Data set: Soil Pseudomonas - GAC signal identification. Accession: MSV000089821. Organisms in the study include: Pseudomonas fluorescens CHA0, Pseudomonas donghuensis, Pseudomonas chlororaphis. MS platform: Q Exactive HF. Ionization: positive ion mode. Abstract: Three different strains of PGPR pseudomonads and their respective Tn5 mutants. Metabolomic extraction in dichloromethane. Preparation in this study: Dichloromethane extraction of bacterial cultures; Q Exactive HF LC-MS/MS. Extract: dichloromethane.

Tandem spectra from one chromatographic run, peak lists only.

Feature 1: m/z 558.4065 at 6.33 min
57.070;11%,74.097;100%,317.130;5%,373.192;9%,429.254;22%,485.316;7%

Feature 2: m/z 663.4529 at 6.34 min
57.071;22%,327.078;37%,383.140;46%,439.203;65%,495.265;100%,551.328;38%
607.390;8%

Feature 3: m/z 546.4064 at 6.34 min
57.070;10%,74.097;100%,305.130;9%,361.192;19%,417.254;9%

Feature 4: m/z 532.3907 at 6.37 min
57.071;12%,74.097;100%,75.100;24%,321.125;6%,377.187;9%

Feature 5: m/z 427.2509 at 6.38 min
81.070;7%,197.011;21%,198.991;21%,213.006;37%,214.986;59%,217.002;5%
229.001;100%,230.981;11%,231.018;4%,232.996;29%,247.012;34%,248.991;11%
265.074;22%,279.090;9%,281.069;23%,295.086;7%,297.064;20%,315.074;5%
347.153;4%,427.251;54%

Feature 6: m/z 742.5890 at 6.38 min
57.071;14%,235.051;40%,291.114;54%,347.177;100%,403.239;20%

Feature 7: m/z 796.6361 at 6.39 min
57.070;16%,224.801;6%,235.052;48%,291.114;56%,347.176;100%,403.239;16%

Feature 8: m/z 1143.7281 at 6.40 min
303.321;12%,481.280;13%,684.373;4%,685.435;100%,776.185;4%

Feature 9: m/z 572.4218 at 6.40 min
57.071;13%,74.097;100%,331.145;9%,387.208;15%,443.270;28%,499.333;8%

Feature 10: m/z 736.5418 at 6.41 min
57.071;14%,74.097;100%,383.140;4%,439.203;6%,495.265;10%,551.328;6%

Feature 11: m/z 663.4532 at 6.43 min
57.070;27%,303.322;4%,327.078;39%,383.140;49%,439.202;57%,495.266;100%
551.328;37%,607.387;10%

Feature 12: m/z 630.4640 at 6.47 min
57.071;15%,74.097;100%,333.122;6%,389.185;14%,445.249;20%,501.310;12%
557.372;9%

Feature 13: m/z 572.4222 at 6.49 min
57.070;15%,74.097;100%,331.143;11%,387.207;17%,443.269;28%,499.332;18%

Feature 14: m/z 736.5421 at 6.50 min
57.071;14%,74.097;100%,383.139;4%,439.203;7%,495.266;10%,551.327;5%

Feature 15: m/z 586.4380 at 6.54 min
57.071;14%,74.097;100%,289.099;9%,345.161;18%,401.223;29%,457.286;27%
513.351;5%

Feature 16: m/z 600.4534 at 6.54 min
57.071;17%,74.097;100%,303.115;5%,359.177;18%,415.239;29%,471.302;51%
527.364;15%

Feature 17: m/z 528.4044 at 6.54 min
54.074;5%,57.071;30%,74.097;100%,225.075;9%,303.115;8%,304.119;6%
349.214;12%,353.210;20%,359.176;14%,360.181;26%,367.227;8%,368.235;15%
415.240;8%,416.241;29%,472.304;47%

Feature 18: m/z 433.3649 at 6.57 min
57.071;5%,83.011;12%,218.778;11%,218.804;6%,220.179;3%,303.336;6%
373.343;5%,433.365;100%

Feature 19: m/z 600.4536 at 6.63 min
53.915;4%,57.071;14%,74.097;100%,75.041;5%,303.334;8%,359.177;21%
415.237;38%,471.299;45%,527.361;15%

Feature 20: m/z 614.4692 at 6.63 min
57.071;14%,74.097;100%,317.130;5%,373.192;17%,429.255;28%,485.317;45%
541.380;16%

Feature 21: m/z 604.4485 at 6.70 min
57.071;10%,74.097;100%,251.047;6%,307.109;9%,363.172;11%,419.232;4%

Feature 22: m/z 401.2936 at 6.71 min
56.044;6%,74.097;100%,87.099;7%,90.977;10%,163.202;7%,183.163;11%
188.964;6%,221.021;15%,221.045;12%

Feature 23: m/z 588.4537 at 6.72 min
57.070;17%,74.097;100%,218.868;11%,218.894;4%,291.115;5%,303.327;4%
309.198;5%,347.176;17%,403.239;41%,459.302;55%,515.365;37%,520.263;5%

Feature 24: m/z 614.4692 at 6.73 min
57.070;15%,74.097;100%,317.129;6%,373.192;18%,429.255;36%,485.317;56%
541.381;19%

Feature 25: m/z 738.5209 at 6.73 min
57.071;19%,74.097;100%,367.110;8%,423.172;14%,479.235;19%,535.298;27%
591.359;22%,647.421;39%

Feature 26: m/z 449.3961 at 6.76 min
83.011;13%,303.318;6%,303.353;4%,357.374;3%,449.397;100%

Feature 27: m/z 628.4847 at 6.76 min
57.070;14%,74.097;100%,218.896;32%,218.922;11%,303.313;9%,387.208;19%
443.272;27%,499.333;66%,555.393;20%

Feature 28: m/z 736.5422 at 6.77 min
57.070;14%,74.097;100%,439.203;6%,495.266;12%,551.327;25%,607.389;16%
663.453;11%

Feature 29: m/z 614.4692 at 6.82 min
57.071;17%,74.097;100%,317.130;16%,373.192;37%,429.255;82%,485.317;36%
541.379;13%

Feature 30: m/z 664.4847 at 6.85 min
57.070;19%,74.097;76%,347.176;5%,367.145;16%,423.207;45%,440.203;5%
479.270;100%,496.271;11%,535.333;45%,551.326;6%,552.330;28%,591.395;18%
608.396;11%
